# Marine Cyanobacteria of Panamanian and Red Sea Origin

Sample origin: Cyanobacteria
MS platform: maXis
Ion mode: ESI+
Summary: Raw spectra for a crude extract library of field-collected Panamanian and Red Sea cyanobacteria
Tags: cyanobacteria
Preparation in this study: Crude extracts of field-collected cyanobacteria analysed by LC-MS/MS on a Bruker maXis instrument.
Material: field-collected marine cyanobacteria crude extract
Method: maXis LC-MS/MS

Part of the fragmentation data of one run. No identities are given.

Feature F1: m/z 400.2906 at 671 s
70.0432(2),97.1008(4),109.1010(2),111.1168(7),119.0170(3),123.1185(3),125.1318(5),134.0975(2),136.1211(2),139.1480(3),146.0274(1),147.1195(2),149.1306(1),151.1472(2),157.0973(2),160.0427(9),160.0726(2),161.0440(3),161.1330(4),174.0563(3),186.1368(2),190.0563(2),195.2375(2),225.1597(3),241.2531(28),242.2559(11),243.2505(2),336.2692(2),354.2378(6),356.2585(2),369.2680(2),400.2884(100).

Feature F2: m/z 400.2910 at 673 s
97.1002(4),100.0226(2),111.1150(5),112.1183(2),125.1343(3),129.0665(2),160.0434(10),227.2374(4),241.2521(45),242.2552(9),354.2441(5),400.2874(100).

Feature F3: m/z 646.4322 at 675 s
109.1031(5),188.1433(6),205.0881(6),207.1330(7),216.1382(12),217.1187(6),234.1472(13),241.1086(5),244.1320(7),260.1242(6),262.1429(10),280.1551(13),281.1612(7),284.1460(6),298.1619(6),362.1552(5),396.2669(6),414.2577(11),472.2691(7),474.2792(10),475.3276(6),526.3781(8),536.2914(10),549.4912(6),559.2673(23),586.4094(16),587.2588(12),587.4078(7),588.4190(7),633.3094(8),643.3164(5),643.4397(9),643.5360(6),644.4091(19),644.4659(7),646.4265(100).

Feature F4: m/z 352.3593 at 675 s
107.0834(11),112.0203(6),145.0982(7),170.1502(10),170.8280(8),175.1086(7),191.1766(14),203.1763(6),236.2424(7),243.2100(8),269.2276(12),279.1380(9),287.2342(18),295.2762(6),297.3109(8),313.2910(10),331.3020(10),333.2839(11),350.2887(9),352.3592(100).

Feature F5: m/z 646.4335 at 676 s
188.1424(8),216.1367(22),217.1274(10),234.1504(11),244.1279(10),245.1358(9),253.1406(7),262.1435(12),263.1481(7),280.1558(10),298.1604(7),302.1342(8),414.2602(8),422.2406(11),459.2146(7),474.2853(18),477.2278(8),486.1964(7),499.2057(12),503.2357(20),517.2556(7),526.3878(21),531.2423(10),534.3066(10),549.2906(16),549.4835(7),559.2723(98),561.2827(13),576.2717(8),579.2928(11),586.4082(13),587.2595(33),605.2814(8),633.3071(13),644.4061(18),646.4304(100).

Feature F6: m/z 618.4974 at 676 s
100.0407(7),116.0631(8),118.0484(19),130.0509(7),135.0982(8),141.0458(6),148.1099(6),151.0275(9),157.0225(9),176.0427(8),239.2030(9),266.2455(11),272.2600(13),276.1998(9),306.3009(8),310.2382(22),328.2406(8),329.2403(8),335.1395(9),362.2690(6),390.2433(12),460.2298(6),474.4666(6),477.2343(7),487.2546(7),491.4695(9),492.4669(11),529.2742(6),582.4810(6),600.4858(30),601.4879(22),604.5392(9),604.6374(6),616.4286(9),616.4943(16),618.4935(100).

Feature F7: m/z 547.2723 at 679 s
105.0747(3),125.1050(5),291.1636(4),371.3896(4),421.2316(3),448.2666(3),459.2008(3),460.2314(8),462.1985(3),473.2006(5),474.1928(4),475.2076(4),476.2263(12),477.2274(9),477.2663(6),477.4176(3),487.2146(4),487.2490(5),488.2171(8),489.2245(6),489.2642(8),491.2298(6),492.2263(4),504.2472(10),505.2585(5),515.2503(5),516.2517(7),517.2634(7),518.2744(4),519.2819(10),520.2725(6),521.2756(4),544.5115(5),545.2495(9),545.3685(4),547.2671(100).

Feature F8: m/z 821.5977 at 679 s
121.0660(5),184.0713(5),290.2559(4),393.2929(6),549.3160(6),560.2590(5),651.3155(7),652.3476(4),817.6354(6),818.5093(8),818.5728(6),818.6764(5),819.4583(6),819.5242(13),821.5937(100).

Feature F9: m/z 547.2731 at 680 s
420.2251(2),432.2470(2),433.2473(2),459.2178(6),460.2325(2),460.2612(5),461.1939(5),462.2053(3),462.3062(2),473.1971(13),474.2014(3),475.2120(4),476.2184(11),477.2264(4),478.2238(2),487.2385(6),488.2466(7),489.2290(5),490.2250(4),491.2432(7),492.2464(2),503.2395(2),504.2526(10),505.2580(3),515.2447(2),516.2509(6),517.2542(9),518.2524(2),519.2725(9),519.3210(2),520.2709(2),532.2504(7),533.2560(3),545.2684(2),545.4011(5),547.2706(100).

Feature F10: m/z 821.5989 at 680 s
184.0746(5),259.1699(6),392.2120(4),807.6071(7),818.6201(6),819.5572(8),821.5944(100).

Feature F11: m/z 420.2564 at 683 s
135.1145(5),139.1082(6),161.1600(5),167.0157(5),308.1312(5),327.2672(4),339.2826(4),373.2898(5),417.3692(8),418.3630(7),420.2522(100).

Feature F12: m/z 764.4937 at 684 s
301.1411(4),374.2133(100),375.2151(17),413.2661(45),414.2681(12).

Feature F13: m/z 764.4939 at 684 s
301.1395(6),374.2134(100),375.2153(20),376.2109(6),413.2664(70),414.2690(16).

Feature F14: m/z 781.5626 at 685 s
279.1572(7),301.1415(13),391.2815(100),392.2830(31),393.2912(10),413.2657(85),414.2693(25),415.2693(6),777.5687(5),778.5759(7).

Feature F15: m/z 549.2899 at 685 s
433.2015(4),433.2344(2),434.2022(1),434.2455(2),435.2527(9),436.2570(4),447.2162(8),448.2232(2),449.2262(1),460.2651(1),461.2339(4),462.2337(1),462.2807(1),473.1967(3),474.1991(1),475.2115(1),476.2197(1),488.2163(1),488.2501(1),489.2603(1),492.2490(1),504.2498(2),505.2224(1),506.2681(1),516.2480(2),517.2560(2),518.2627(1),519.2733(1),520.2491(4),521.2918(12),522.2936(6),523.2942(1),532.2487(1),534.2617(1),547.2712(18),549.2859(100).

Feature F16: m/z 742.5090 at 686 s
320.2028(4),352.2290(6),374.2132(100),375.2154(28),376.2089(5),391.2821(54),392.2841(15).

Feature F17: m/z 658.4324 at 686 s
123.1242(5),133.1013(8),177.1208(5),200.1387(4),228.1377(5),228.1626(6),229.1190(7),246.1465(15),247.1295(8),256.1330(6),274.1423(10),275.1436(10),279.0904(4),292.1571(17),299.0693(5),309.1432(6),315.1387(4),374.1556(7),404.1940(6),426.2603(10),471.3426(7),476.2082(4),486.2794(9),487.2801(8),488.2838(6),538.3786(5),546.2949(8),547.2972(4),563.5026(8),598.4079(8),599.4005(5),601.1959(5),654.5480(5),655.4579(5),656.5443(6),658.4291(100).

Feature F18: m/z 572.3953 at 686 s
119.0473(8),146.1041(4),147.1133(4),170.1160(4),175.1097(7),177.0891(6),186.1448(4),197.1342(4),202.1216(15),203.1269(4),220.1334(3),221.1098(3),227.1454(6),230.1130(6),248.1280(15),250.1762(3),263.1802(3),266.1394(4),285.2274(4),288.1234(6),289.1260(3),348.1354(4),400.2443(8),402.2388(3),460.2626(8),461.2726(3),477.3614(6),478.3794(4),512.3683(7),513.3676(4),569.4255(6),570.4413(9),570.5419(4),572.3913(100).

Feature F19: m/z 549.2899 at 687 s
175.1106(1),248.1257(1),266.1370(2),266.1706(1),378.2581(1),405.2110(1),406.2115(1),419.2206(1),420.2264(1),421.2238(1),433.2011(2),434.2464(3),435.2546(9),436.2563(6),437.2606(1),447.2181(7),448.2180(3),448.2585(1),461.2336(3),462.2357(2),462.2758(1),475.2059(1),476.2072(1),487.2146(1),488.2195(1),488.2548(1),516.2621(1),517.2571(2),520.2466(4),521.2908(12),522.2936(7),523.2986(1),534.2648(2),535.2670(1),547.2673(4),549.2858(100).

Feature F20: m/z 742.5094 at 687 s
374.2122(100),375.2151(27),376.2108(6),391.2818(60),392.2835(14).

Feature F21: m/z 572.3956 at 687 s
121.0980(2),125.0161(2),175.1084(4),176.1113(4),190.1192(4),193.1208(3),195.1132(3),202.1218(9),203.1241(3),205.1313(2),208.1290(2),220.1335(4),221.1161(3),248.1247(5),249.1332(4),266.1390(5),288.1245(6),317.1694(3),330.1337(3),337.2543(3),348.1362(5),373.2700(2),378.2625(2),400.2445(9),401.2512(2),460.2679(12),462.2648(2),477.3734(4),483.4136(3),512.3737(3),513.0554(2),566.9489(2),569.4266(4),570.2359(2),570.4319(5),572.3907(100).

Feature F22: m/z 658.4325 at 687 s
150.1258(6),174.1253(4),201.1257(4),204.0406(3),219.1363(5),228.1399(13),229.1283(4),230.1285(3),230.1556(4),246.1488(19),247.1341(6),247.1573(3),256.1338(5),274.1433(11),275.1424(3),276.1437(3),292.1525(19),293.1589(6),305.1788(4),307.1488(3),310.1664(6),314.1335(3),374.1572(4),424.2786(3),426.2625(5),434.1772(3),486.2806(20),487.2811(5),538.3837(6),546.3045(7),547.3018(3),598.4038(15),599.4131(3),654.5410(3),656.4750(4),658.4280(100).

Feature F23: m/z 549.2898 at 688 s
134.0921(3),175.1126(4),187.1014(3),193.1200(3),202.1228(8),203.1191(3),220.1360(5),248.1294(18),249.1296(7),266.1390(20),267.1413(4),378.2678(6),405.2067(3),419.2144(4),433.2044(12),435.2521(7),436.2562(3),445.0283(3),447.2140(9),448.2203(3),448.2582(4),449.2361(3),461.2382(7),473.1908(5),475.2020(3),487.2405(3),489.2617(3),505.2103(3),517.2559(3),520.2467(3),521.2893(14),522.2990(7),546.4506(5),547.2681(8),547.4221(3),549.2853(100).

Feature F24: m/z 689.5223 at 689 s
320.2037(8),333.1943(4),352.2307(25),353.2335(9),354.2294(5),374.2056(4),432.3312(6),433.3211(5),601.2399(5),601.2740(4),672.5347(3),677.8260(3),685.4499(3),686.3248(3),686.6619(4),687.3656(4),687.4616(6),687.5262(8),689.5167(100).

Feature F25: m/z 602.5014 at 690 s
102.0520(17),109.1022(11),134.1026(7),151.0752(6),199.1140(7),230.1449(7),234.2191(7),235.1386(8),249.2158(5),258.1485(7),266.2469(7),272.2601(29),276.1611(11),276.2307(5),279.2307(6),294.2387(13),295.2319(6),312.2525(15),356.2838(6),393.2147(5),525.3843(7),566.4791(15),567.4858(9),584.4865(27),585.4888(11),599.3821(7),599.4374(10),600.2598(6),600.3917(8),600.5261(9),602.4937(100).

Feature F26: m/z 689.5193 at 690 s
320.2029(14),349.1991(6),352.2295(12),362.9981(7),432.3179(12),433.3289(4),486.3517(6),535.2753(4),551.5252(6),686.3196(4),686.3917(6),686.4514(10),686.5385(7),687.4559(24),689.5166(100).

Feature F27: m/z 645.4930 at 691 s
95.0705(6),105.0707(6),163.0732(6),184.0749(7),193.1213(4),207.1362(5),235.1293(12),260.2354(7),266.1454(4),312.3357(6),321.3181(4),338.3414(14),339.3515(4),341.1847(5),366.1967(4),388.2323(4),475.2706(4),476.2751(5),477.3262(5),549.4862(7),550.5055(7),622.4118(7),625.5941(4),626.4593(6),626.5850(7),627.5907(5),630.6055(6),641.5217(4),642.4498(21),642.5222(4),643.4371(48),645.4890(100).

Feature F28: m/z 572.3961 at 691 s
119.0484(1),124.1088(1),145.1010(1),159.1125(1),174.1276(2),175.1114(5),176.1168(1),202.1215(11),203.1223(1),204.1071(1),216.0932(1),219.1098(1),220.1323(3),230.1182(3),248.0894(1),248.1275(15),249.1320(3),266.1396(6),267.1451(2),288.1189(5),289.1228(2),317.1754(3),318.1689(1),330.1333(1),331.2307(1),348.1398(5),349.1469(1),400.2438(11),401.2477(3),402.2527(1),460.2666(11),461.2701(2),512.3680(5),513.3716(3),547.2485(1),572.3923(100).

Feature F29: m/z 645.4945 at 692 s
100.0757(4),193.1200(4),215.1828(6),217.1279(5),260.2355(3),261.2359(6),281.1389(6),305.1762(4),312.3285(14),338.3403(4),339.3403(3),372.2388(9),374.2659(4),390.2446(7),449.3010(4),477.3037(3),478.3106(4),486.3522(5),517.4751(4),548.2508(3),549.4849(4),550.4922(6),623.3015(3),625.4853(3),626.4664(4),626.5893(5),627.5945(4),628.5980(5),642.4488(5),642.5942(4),643.3296(5),643.3782(3),643.4359(22),643.5293(3),643.5833(5),645.4904(100).

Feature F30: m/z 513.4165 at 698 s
193.0906(4),236.2359(6),255.2406(8),357.7013(5),374.2469(6),377.2578(6),414.2668(4),492.4637(6),511.3588(27),513.4125(100).

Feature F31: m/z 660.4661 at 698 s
139.1245(13),151.0397(13),223.1450(29),224.1592(14),269.1451(29),270.1506(16),274.1395(12),306.2128(22),331.1990(12),333.1350(32),334.0409(14),335.1942(18),335.2653(13),353.2089(18),357.2510(15),381.2747(23),417.2756(21),419.2887(12),443.3447(12),463.2842(11),465.3416(13),478.3887(13),487.3146(17),547.3524(13),563.4940(13),577.4558(16),579.4768(16),599.4415(16),637.5569(15),656.6292(17),657.3032(46),657.4551(28),657.5497(16),658.3058(23),658.4393(13),660.4612(100).

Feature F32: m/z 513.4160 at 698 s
199.1220(6),363.3204(6),413.2608(5),499.2660(6),511.3621(25),513.4125(100).

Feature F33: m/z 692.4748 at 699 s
145.0997(4),159.1165(5),217.1947(6),243.2106(8),256.2641(17),260.2375(71),261.2413(6),278.2477(16),352.3222(5),498.4656(10),516.4767(80),517.4788(13),534.4869(8),678.5305(100),679.5314(17),692.4711(11).

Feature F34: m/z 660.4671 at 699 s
123.0802(16),137.1400(16),161.1034(17),196.1555(15),223.1448(43),251.1394(21),269.1549(20),291.8599(17),307.1974(27),308.2078(15),325.1517(16),333.1442(45),334.1248(21),336.2071(17),354.2023(20),367.7082(17),381.2757(42),418.2667(25),464.3012(17),485.2172(16),487.3030(19),497.4146(17),547.3334(35),548.3365(17),563.5142(18),599.4332(16),600.4409(21),601.4485(17),604.3940(20),641.4672(20),656.5709(17),657.5068(20),657.6313(23),658.3052(28),658.4248(23),660.4631(100).

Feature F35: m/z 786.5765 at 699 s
94.0629(12),109.0634(14),110.0600(7),111.0679(7),127.0905(7),145.1018(13),149.0955(12),149.1319(9),184.0734(10),190.1219(35),208.1324(11),236.2375(9),288.2381(8),298.3064(12),342.1664(7),472.3849(14),475.3930(9),490.3805(8),508.7538(7),588.4952(9),605.5343(11),606.5114(29),608.5115(10),718.5203(10),719.5299(8),720.5398(9),752.4676(8),766.5705(16),767.5976(9),768.5627(100),769.5640(42),769.6519(10),770.5720(19),782.5603(11),784.5045(13),784.6373(13).

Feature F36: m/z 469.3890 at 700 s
105.0691(4),459.7698(5),467.3388(7),469.3867(100).

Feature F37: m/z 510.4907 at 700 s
239.1430(41),373.3663(44),413.2851(63),491.4247(100),492.4348(34),497.4323(53).

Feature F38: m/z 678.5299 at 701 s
115.0839(67),117.0694(35),153.0530(44),181.0974(56),195.0999(27),217.0799(30),219.0682(35),235.1082(37),237.0750(50),239.0912(72),257.1074(32),260.2332(30),261.0791(47),279.0824(94),280.0866(37),297.1004(100),362.3620(42),431.2415(49),494.4798(35),505.2705(58),506.2784(33),507.2993(48),508.2868(31),561.3418(51),561.4907(37),615.8504(44),617.4001(64),618.4063(50),619.4224(27),623.3929(30),657.5357(30),670.0081(41),675.4552(72),675.5350(28),676.4592(45),676.5678(77).

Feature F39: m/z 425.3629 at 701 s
364.3628(3),381.8167(4),406.3804(8),425.3606(100).

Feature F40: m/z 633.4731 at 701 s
127.0210(5),142.0608(4),146.1171(8),269.1552(4),287.1665(5),349.6678(5),351.2224(4),359.2122(3),381.2806(5),414.7664(5),436.3530(6),454.3557(4),455.3576(4),465.3237(3),507.3244(5),520.2802(5),534.5846(5),535.2637(4),537.2396(3),561.2792(3),577.4529(15),614.5007(5),615.5072(3),630.5026(11),631.4488(8),631.6273(4),633.4697(100).
